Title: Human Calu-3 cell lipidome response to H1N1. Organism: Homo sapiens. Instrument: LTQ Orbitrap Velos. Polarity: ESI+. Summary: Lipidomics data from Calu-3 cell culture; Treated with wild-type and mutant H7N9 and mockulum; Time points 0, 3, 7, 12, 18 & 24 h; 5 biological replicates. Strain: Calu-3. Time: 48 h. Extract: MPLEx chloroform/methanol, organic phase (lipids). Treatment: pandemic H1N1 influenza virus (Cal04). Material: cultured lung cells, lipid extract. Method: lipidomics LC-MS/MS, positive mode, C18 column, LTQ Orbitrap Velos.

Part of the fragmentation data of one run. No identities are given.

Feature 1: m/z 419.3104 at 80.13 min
m/z (Th)	height
149.0212	100
360.8340	44
135.0786	24
361.1679	11
117.0680	8
318.9655	8
207.9648	8
123.1154	7
222.9746	6
275.9683	5
359.0425	5
123.0785	5
163.1462	5
316.9364	5
222.9521	4
273.8321	4
257.0689	4
254.9913	4
122.9634	4
328.8292	4
97.1001	4
143.9987	3

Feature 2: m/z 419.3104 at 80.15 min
m/z (Th)	height
275.1541	100
127.0638	44
293.0999	34
401.3036	32
359.1132	20
149.0061	13
361.1116	13
402.1964	13
289.2154	5
363.2578	4
345.2995	3
362.1711	3
279.1478	3
373.1908	3
251.1478	3
411.2289	2
360.1646	2
376.8415	2
375.3522	2

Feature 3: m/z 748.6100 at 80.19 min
m/z (Th)	height
183.9836	100
730.4260	22
731.5835	18
364.2645	16
690.7935	12
185.0492	9
739.0944	8
607.5471	8
385.2394	7
689.6779	6
688.4895	6
563.6258	6
712.4047	5
704.6517	5
687.7255	4
565.6201	3
510.5366	3
488.3322	3
598.1726	3
705.4536	2
685.2830	2
713.5272	2

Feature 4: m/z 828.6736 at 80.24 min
m/z (Th)	height
183.9856	100
769.4916	19
811.3413	17
792.5747	10
572.5944	7
745.2140	7
768.6294	5
810.3997	5
546.5857	3
791.4568	3
771.4890	3
772.2854	3
709.4984	3
787.4413	3
801.2415	3
184.8544	3
480.3419	3
588.6191	3
622.5737	3
765.7372	3
751.5321	3
624.3948	2

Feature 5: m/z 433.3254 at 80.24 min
m/z (Th)	height
98.9829	100
210.9469	36
208.9501	28
320.9145	7
322.9117	5
212.9437	4

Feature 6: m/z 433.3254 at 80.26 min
m/z (Th)	height
320.8841	100
322.9214	69
318.8900	13
210.9086	10
208.9741	8
415.3187	7
416.2339	5
373.1698	4
321.9819	4
375.1898	2
323.8626	2

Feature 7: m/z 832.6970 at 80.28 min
m/z (Th)	height
184.0296	100
814.5402	54
185.0120	22
355.1792	16
772.4604	14
815.5886	12
789.5468	12
773.6241	10
760.8663	9
775.3612	9
186.1402	8
816.3324	8
790.6501	7
799.1305	7
681.9059	6
577.0479	6
594.5919	6
774.5632	6
575.9443	5
683.4630	5
635.3064	5
429.1993	5

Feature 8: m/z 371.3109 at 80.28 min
m/z (Th)	height
195.0332	100
111.0426	92
116.9665	60
129.0529	55
101.0585	54
285.0062	23
268.2592	16
285.9026	15
224.9751	12
106.0849	9
268.9464	8
329.0808	8
133.0836	8
147.0638	7
95.0845	7
119.0833	7
243.8907	7
109.0998	7
207.9681	6
279.1955	5
292.1690	5
286.8860	5

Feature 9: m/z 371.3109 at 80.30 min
m/z (Th)	height
259.1212	100
241.0981	37
355.0681	30
128.9866	25
146.9862	23
353.1771	15
354.2303	10
311.1364	6
329.0255	5
314.0170	5
111.0244	3
313.0938	3

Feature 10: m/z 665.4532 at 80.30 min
m/z (Th)	height
553.3267	100
497.2651	63
609.3893	60
496.2617	45
552.3235	41
665.4614	15
548.8618	14
608.3875	10
133.0843	8
495.2598	8
309.2729	7
440.2004	6
205.9598	5
311.2899	5
566.8691	5
177.1102	3
648.5356	3
551.3162	3
278.2164	3
441.2008	3
310.2772	3
266.9826	3

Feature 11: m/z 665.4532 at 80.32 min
m/z (Th)	height
609.4004	100
647.5197	16
608.4540	16
606.9191	11
553.3723	11
648.5521	9
552.3278	6
605.4547	3
607.6572	3
630.6537	2

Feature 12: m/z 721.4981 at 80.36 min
m/z (Th)	height
184.0842	100
703.2230	48
661.2729	35
663.1388	29
704.1556	18
677.1650	14
705.0227	11
678.4539	10
185.0544	9
606.4682	9
647.7014	8
533.5627	8
454.3031	7
636.9006	7
658.2307	7
680.5593	6
679.3354	6
483.4428	6
595.5165	6
691.5479	5
712.6522	5
685.5950	5

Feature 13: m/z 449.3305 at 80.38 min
m/z (Th)	height
431.3655	100
391.1933	56
389.1104	32
432.3814	25
179.0161	12
390.3495	12
290.2888	11
407.3671	8
289.1888	8
309.2931	7
406.0439	7
413.4892	6
405.4002	6
433.1971	6
291.1359	6
353.0414	5
351.3093	5
367.3468	5
317.3409	5
401.7077	4
267.3029	4
397.2666	4

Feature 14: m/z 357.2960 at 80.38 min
m/z (Th)	height
115.0374	100
357.2992	24
287.0033	23
224.9746	17
314.9206	15
332.9318	13
207.9616	11
273.9734	10
266.9984	9
205.9646	9
269.1351	8
296.9202	8
339.2232	7
240.9377	7
133.0465	7
339.2618	7
296.2929	6
133.0841	6
315.0070	6
147.8346	5
123.1160	5
205.9209	5

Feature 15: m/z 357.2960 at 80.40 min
m/z (Th)	height
245.0717	100
339.1725	87
115.0284	47
297.0841	46
226.9282	37
340.2856	33
133.0645	28
283.2060	16
348.6993	16
321.2320	15
265.1657	14
311.3292	12
299.1784	10
257.1556	10
207.2376	10
312.0193	9
315.1636	9
269.2743	9
267.0863	8
251.2163	8
322.2330	8
275.1642	6

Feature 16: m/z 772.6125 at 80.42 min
m/z (Th)	height
183.9842	100
754.5115	18
755.4694	15
729.6279	13
728.2124	11
713.5264	7
422.1230	6
614.4071	6
736.5349	5
725.2288	4
490.1502	4
756.3895	4
696.7762	3
494.4314	3
631.5095	3
508.5104	3
503.3838	3
446.3487	3
516.3568	3
674.7865	3
263.1683	3
742.7456	3

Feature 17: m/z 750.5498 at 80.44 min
m/z (Th)	height
184.0705	100
400.9908	27
185.0742	17
398.9894	13
399.9914	12
387.2839	5
186.0745	5
316.8982	5
315.8958	3
205.9596	2
124.9986	2

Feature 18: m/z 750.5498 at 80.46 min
m/z (Th)	height
732.5671	100
693.0166	74
364.2793	70
184.0734	65
691.9844	64
707.6030	51
733.4525	40
390.3809	40
690.1283	36
361.3240	36
185.0595	29
731.7523	26
691.2122	24
609.6439	20
387.2634	18
669.0288	16
705.4155	13
734.5294	12
741.9607	11
714.2604	10
723.3705	10
720.1442	10

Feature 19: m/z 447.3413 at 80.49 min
m/z (Th)	height
289.0735	100
141.0392	67
429.3284	31
307.1859	28
388.9384	18
99.0647	10
387.1356	9
430.3123	7
288.1702	6
149.0274	6
403.3148	5
404.7607	4
390.0882	4
411.3734	3
405.3650	3
431.2680	3
287.1309	2

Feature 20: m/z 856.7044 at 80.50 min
m/z (Th)	height
183.9759	100
599.6185	3
796.6844	2
839.5522	2
673.6681	2

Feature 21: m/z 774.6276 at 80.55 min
m/z (Th)	height
184.0124	100
731.5303	8
756.4611	6
757.1260	5
716.9060	5
714.6505	5
510.5105	3
184.9845	3
767.6064	3
504.4014	3
520.5066	3
633.5530	3
758.0033	3
609.9307	3
519.1695	2
666.6542	2
749.6527	2

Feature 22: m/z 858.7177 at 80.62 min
m/z (Th)	height
183.9824	100
840.7794	14
185.0272	8
841.6720	6
798.6501	3
799.9541	3
812.7268	3

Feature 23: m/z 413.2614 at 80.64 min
m/z (Th)	height
301.1220	100
395.2192	67
353.1951	33
396.2889	23
354.8170	17
255.2341	14
269.1996	10
371.1681	9
370.2019	8
313.2521	8
287.2798	7
189.1156	6
339.1689	6
325.2093	5
273.1840	5
129.0703	4
281.0877	4
170.8532	4
367.1708	4
317.1573	4
377.2072	3
182.0688	3

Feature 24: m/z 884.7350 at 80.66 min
m/z (Th)	height
184.0029	100
866.6815	18
824.5616	11
867.7416	10
628.6497	9
825.7902	8
826.9050	8
799.7065	6
508.4132	5
841.6039	4
213.1528	4
804.2754	4
702.7220	3
854.5729	3
857.0835	3
699.0316	3
627.5049	3
616.7719	3
750.4641	3
726.6876	3
441.4586	3
875.9216	3

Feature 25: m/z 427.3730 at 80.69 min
m/z (Th)	height
111.0426	100
129.0529	58
101.0585	54
300.9497	8
185.1151	8
234.1102	8
312.9198	7
203.1269	7
147.0628	7
207.9657	5
95.0846	4
109.0996	4
353.1905	4
295.1463	3
100.1110	3
308.9227	3
326.9309	3
139.1099	3
367.1985	3
409.2643	3
315.1254	3
240.9459	2

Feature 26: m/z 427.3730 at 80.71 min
m/z (Th)	height
269.1740	100
287.1859	28
409.3092	16
129.0255	11
367.1226	10
410.3504	8
315.2871	8
369.1412	4
185.0868	4
111.0806	4
391.3145	2
297.3122	2

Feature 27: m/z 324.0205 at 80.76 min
m/z (Th)	height
263.9913	100
264.9910	55
306.3557	16
307.2933	5
266.1067	4
282.2770	3

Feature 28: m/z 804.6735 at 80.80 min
m/z (Th)	height
183.9851	100
591.4560	14
786.6304	12
744.6561	9
663.5118	7
787.6514	6
548.1827	5
604.9714	5
578.7845	5
621.7452	5
762.1448	4
589.8801	4
523.4772	4
687.4795	3
774.3558	3
420.3548	3
620.9484	3
528.3080	3
534.9637	2
669.3180	2
602.3094	2
702.3479	2

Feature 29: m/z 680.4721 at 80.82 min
m/z (Th)	height
662.6479	100
663.5553	84
624.4557	50
622.0299	33
619.9693	23
623.3831	19
661.9667	17
621.1714	15
595.5390	15
608.4044	15
606.4340	13
645.7400	13
658.3088	11
311.3808	10
648.7338	9
644.3723	9
617.0970	8
578.5424	7
618.6198	7
251.0869	6
310.2983	6
634.4042	6

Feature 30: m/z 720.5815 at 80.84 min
m/z (Th)	height
183.9974	100
720.5743	42
702.5005	23
703.4084	19
660.1230	10
594.4894	7
684.2325	6
662.2872	6
579.6075	6
661.2936	5
704.3492	5
537.7233	5
685.1143	4
676.2063	4
533.5347	4
184.9677	4
591.3910	3
605.7406	3
688.6749	3
580.3729	3
609.4252	3
618.2291	3

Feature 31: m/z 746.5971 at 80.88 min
m/z (Th)	height
183.9532	100
605.6830	33
729.6128	14
547.3021	13
728.6615	12
687.9564	4
703.5811	4
685.7878	3
686.4802	3
727.6296	3
688.7656	2

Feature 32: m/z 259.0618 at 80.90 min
m/z (Th)	height
241.1542	100
217.1168	55
199.0754	50
213.1602	35
242.2387	32
240.2219	23
231.2335	21
159.0457	13
201.1423	13
185.0293	9
230.2256	8
198.1717	8
90.0559	8
181.0251	8
196.1365	8
154.9691	8
189.1694	7
214.9700	7
209.1866	7
137.0702	6
175.1363	6
227.1887	6

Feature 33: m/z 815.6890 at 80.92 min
m/z (Th)	height
184.0652	100
797.7422	41
798.5811	14
559.6042	12
491.0523	7
771.0359	7
731.0493	6
609.7025	6
735.6705	6
656.9398	6
757.3287	6
729.6183	5
672.7815	5
488.8763	5
571.5133	5
755.8495	5
640.4048	5
185.1057	5
702.9475	5
753.6246	4
727.6407	4
573.5798	4

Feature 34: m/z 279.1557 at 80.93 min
m/z (Th)	height
149.0212	100
219.0368	56
201.0433	48
205.9707	37
95.0844	35
121.0995	34
109.0997	34
222.9746	31
207.9705	31
206.9702	30
261.1596	29
218.9048	29
261.2139	27
123.1150	24
182.9883	20
243.2076	19
149.1312	16
236.9988	16
221.0049	14
223.9725	14
261.0554	14
135.1151	14

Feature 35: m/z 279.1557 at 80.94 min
m/z (Th)	height
261.1181	100
205.1287	90
219.0081	47
262.0348	41
251.2871	39
179.1189	31
149.0191	29
177.0819	28
221.1994	27
167.0354	27
237.2269	25
151.1374	23
235.0906	17
222.9671	16
243.2128	15
220.1030	14
202.9522	13
161.1070	12
125.0896	12
195.2522	11
187.2372	10
191.1932	8

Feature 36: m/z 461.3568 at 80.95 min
m/z (Th)	height
222.9732	100
223.9746	29
149.0212	29
224.9750	24
137.9983	12
109.1000	10
95.0843	8
179.0236	7
161.9977	6
205.9670	4
121.0992	4
133.0991	3
93.9021	3
97.0999	3
110.8438	3
280.9498	3
93.0676	3
387.2208	3
176.8995	2
439.2312	2

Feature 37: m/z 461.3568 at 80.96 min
m/z (Th)	height
443.2902	100
403.3029	69
401.2829	52
444.2381	47
303.2200	33
452.3701	30
289.1148	21
141.0902	17
155.1383	17
307.2473	14
419.1906	13
416.1660	13
384.2606	13
425.0939	13
379.2969	11
426.2109	10
387.1647	10
434.4362	9
321.3555	8
433.0583	8
459.2704	7
301.2103	7

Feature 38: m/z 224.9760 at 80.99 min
m/z (Th)	height
207.0941	100
164.9608	24
181.9230	21
208.0572	13
179.0310	13
182.9832	11
124.0315	9
114.9474	9
189.1583	8
206.1885	8
197.0945	6
137.0270	5
125.1290	5
150.9383	4
192.8919	4
141.1205	4
164.1617	3
183.8722	2

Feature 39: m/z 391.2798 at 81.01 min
m/z (Th)	height
279.0618	100
148.9639	75
113.0590	26
260.9642	21
166.9540	17
373.2776	6
333.1447	3
331.1443	3

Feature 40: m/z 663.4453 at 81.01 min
m/z (Th)	height
495.2588	100
551.3199	72
607.3815	19
439.1970	13

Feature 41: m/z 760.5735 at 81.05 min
m/z (Th)	height
183.9746	100
742.4508	14
743.5507	13
547.4574	10
505.1144	9
619.7458	7
701.7271	7
700.5009	6
504.1018	5
702.8029	5
430.2289	4
675.4489	4
503.1670	4
431.1575	4
725.5021	3
283.0018	3
717.2953	3
429.1492	3
522.4474	2
281.0409	2
716.3684	2
392.3792	2

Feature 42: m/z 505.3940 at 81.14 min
m/z (Th)	height
487.4068	100
488.3685	52
445.1202	41
496.6941	23
447.1770	15
497.4176	12
470.3799	11
469.4085	10
489.2411	8
447.8235	7
329.0766	7
434.6773	7
428.3165	6
446.0857	6
421.0447	6
417.2932	5
460.3234	5
277.2482	5
462.3539	5
478.2993	5
379.3895	4
387.2548	4

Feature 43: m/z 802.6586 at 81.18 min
m/z (Th)	height
184.0686	100
784.5103	24
785.4994	7
619.7904	4
574.4442	3
600.5974	3
740.8547	2
545.3968	2
767.5736	2
504.3570	2
524.7274	2
770.7523	2
445.4969	2

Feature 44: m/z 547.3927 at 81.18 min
m/z (Th)	height
305.1340	100
193.0100	16
263.0139	12
133.0840	9
95.0843	4
292.2314	4
467.2100	3
224.9757	2
121.0633	2
248.2056	2

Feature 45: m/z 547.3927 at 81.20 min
m/z (Th)	height
305.1154	100
435.2451	59
530.4246	39
323.1368	27
529.4818	20
487.1970	11
489.2902	10
417.2326	8
539.0489	5
528.5947	3
490.2021	3
461.8159	2
503.4262	2
311.3496	2
361.3494	2
531.3425	2

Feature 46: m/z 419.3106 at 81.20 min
m/z (Th)	height
149.0211	100
360.8345	56
135.0786	29
275.9698	15
95.0840	15
123.0785	13
361.1655	12
109.0998	12
205.9638	10
222.9730	10
207.9670	8
117.0684	8
137.9983	7
348.8069	7
318.9638	7
93.0696	6
151.8319	5
409.2850	5
217.9154	5
378.3587	5
110.9447	5
269.9947	5

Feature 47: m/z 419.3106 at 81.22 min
m/z (Th)	height
275.0995	100
127.1001	40
293.1865	27
401.2622	23
402.3334	16
149.0242	12
359.1920	11
361.0773	5
375.2270	4
71.0818	3
378.2918	3
289.2014	3
363.2451	3
387.2549	3
331.1938	2

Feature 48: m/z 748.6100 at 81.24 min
m/z (Th)	height
183.9761	100
730.7305	23
691.0486	15
364.2549	10
731.6169	10
563.6210	8
688.3281	8
705.6523	8
185.0334	8
607.7579	7
690.3523	6
713.1112	4
739.5562	4
385.2326	4
605.8032	4
645.6342	4
713.8489	3
547.4497	3
712.3896	3
491.3763	3
685.0139	3
730.0736	3

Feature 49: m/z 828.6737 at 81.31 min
m/z (Th)	height
184.0169	100
769.6534	22
811.6029	21
810.7239	21
572.7797	10
768.6066	7
687.6787	5
740.9624	4
716.7506	4
588.6280	4
420.3854	4
480.5736	4
574.9570	3
464.7391	3
770.5819	3
787.0432	3
670.9819	2
585.5995	2
677.3735	2
460.4028	2
576.4349	2
600.6013	2

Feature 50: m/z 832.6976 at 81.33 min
m/z (Th)	height
184.0668	100
814.5397	25
815.6167	24
355.1049	20
184.9585	19
772.5214	15
577.2098	11
802.8696	7
774.4425	7
591.5884	7
773.3422	6
823.2294	6
186.0043	6
281.1198	6
745.5991	6
576.0176	6
758.8674	5
676.1959	5
784.1139	5
503.4409	5
724.9703	4
775.3956	4

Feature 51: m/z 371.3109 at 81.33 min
m/z (Th)	height
195.0329	100
111.0426	85
129.0529	65
116.9665	61
101.0584	57
285.0056	24
268.2603	19
106.0850	13
285.9030	13
329.0772	11
109.0998	10
133.0840	10
104.9910	8
121.0995	8
207.9727	8
286.8860	7
135.0784	7
303.9121	6
95.0841	6
135.1145	6
266.9971	5
149.1307	5

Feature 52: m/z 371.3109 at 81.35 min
m/z (Th)	height
259.1344	100
241.0853	30
355.1724	27
147.0105	23
353.2995	21
129.0214	20
354.4028	12
311.0999	12
268.3307	5
329.0808	4
313.1074	3
177.1457	3
111.0191	3
335.2129	3
307.1691	2
325.2185	2
314.1843	2
327.2137	2
289.0256	2

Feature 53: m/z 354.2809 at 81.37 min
m/z (Th)	height
175.1437	100
103.0554	94
337.1909	87
336.1788	56
294.1050	12
318.2093	10
295.2175	8
267.0200	7
311.1142	7
325.9842	6
296.1198	6
319.3582	6
292.1943	6
313.0456	5
266.0777	5
308.1239	5
298.3342	4
211.1452	3
252.2576	3
280.1134	3
182.0797	3
253.0423	3

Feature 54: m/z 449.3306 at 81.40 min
m/z (Th)	height
431.3442	100
389.0933	64
413.3223	25
391.3894	25
432.2058	17
141.1358	14
406.0052	13
361.4033	11
179.0150	10
291.1353	10
407.1145	9
403.3163	8
265.1346	8
306.3499	7
290.2398	7
369.1887	7
421.9048	6
392.3709	6
405.1368	6
408.0566	6
393.2024	6
309.2467	6

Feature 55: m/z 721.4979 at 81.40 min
m/z (Th)	height
184.0707	100
133.0842	22
185.0746	20
291.2280	14
247.2023	11
186.0754	6
165.0885	4
177.1102	4
149.0936	3
121.0631	3
147.0796	3
131.0682	3
209.1138	2
207.9648	2
398.9869	2

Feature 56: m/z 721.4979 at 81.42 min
m/z (Th)	height
705.5647	100
704.3688	20
184.0251	13
662.4320	9
663.6737	8
291.2880	6
397.3835	5
661.6080	4
335.1482	4
706.4658	4
185.0132	3
638.8649	3
441.5367	3
679.6375	3
687.5166	3
522.5249	3
336.0703	3
579.4277	3
596.4891	3
617.6052	3
485.4546	2
680.7638	2

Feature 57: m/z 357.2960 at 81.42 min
m/z (Th)	height
115.0375	100
287.0028	23
332.9319	18
296.9156	17
314.9217	15
315.0072	14
296.2926	11
207.9660	10
273.9718	10
133.0482	10
224.9749	8
123.0787	7
339.1900	7
95.0838	7
350.9444	7
339.2279	7
317.0098	7
297.0883	6
233.1371	6
137.0553	6
177.1627	6
339.2594	6

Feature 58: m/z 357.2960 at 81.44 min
m/z (Th)	height
245.1105	100
339.1693	68
340.2401	34
297.0738	28
114.9894	27
227.1387	13
211.1017	11
315.2663	10
299.2245	8
265.2730	7
298.0403	7
313.1506	6
209.1992	6
133.1281	5
312.3194	5
321.3127	5
329.1985	5
257.1266	5
311.2520	5
293.8731	4
267.1708	4
327.6749	4

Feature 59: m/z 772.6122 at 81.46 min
m/z (Th)	height
184.0594	100
754.7472	32
755.6121	15
713.7115	14
712.7192	9
687.5946	8
504.3928	7
631.4661	6
737.2679	6
643.7197	6
730.6781	5
670.7240	5
690.4949	4
682.4829	4
528.3907	4
615.2412	4
711.8047	4
700.9001	4
635.0453	4
715.6027	4
459.2286	4
729.4944	4

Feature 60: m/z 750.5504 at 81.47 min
m/z (Th)	height
184.0705	100
185.0741	22
400.9912	18
316.8996	12
398.9894	10
399.9901	8
186.0747	7
314.8982	6
124.9982	5
315.8971	5
109.0997	2

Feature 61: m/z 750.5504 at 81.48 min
m/z (Th)	height
732.4922	100
184.0230	65
691.9104	63
692.8154	55
390.4344	51
690.6624	37
733.5040	36
364.2983	33
689.6934	26
707.6842	23
184.9415	22
741.5234	16
705.5267	15
387.3989	15
731.7704	15
714.4452	13
565.7343	10
662.6027	9
392.3103	9
659.7551	9
366.3098	9
582.3765	8

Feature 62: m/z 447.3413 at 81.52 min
m/z (Th)	height
149.0212	100
224.9728	7
266.0028	5
222.9729	4
264.9812	4
175.9687	3
252.7355	3
237.8186	3
138.1642	3
361.8782	3
205.1159	2

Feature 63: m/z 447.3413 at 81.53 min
m/z (Th)	height
289.1083	100
141.0747	65
307.1906	30
429.3128	22
85.0592	12
430.3381	7
387.1328	5
389.2780	5
388.6742	5
288.2550	4
149.0046	4
279.1988	3
415.2180	3
390.2463	3
287.0358	2
386.2745	2
363.1419	2
405.1706	2
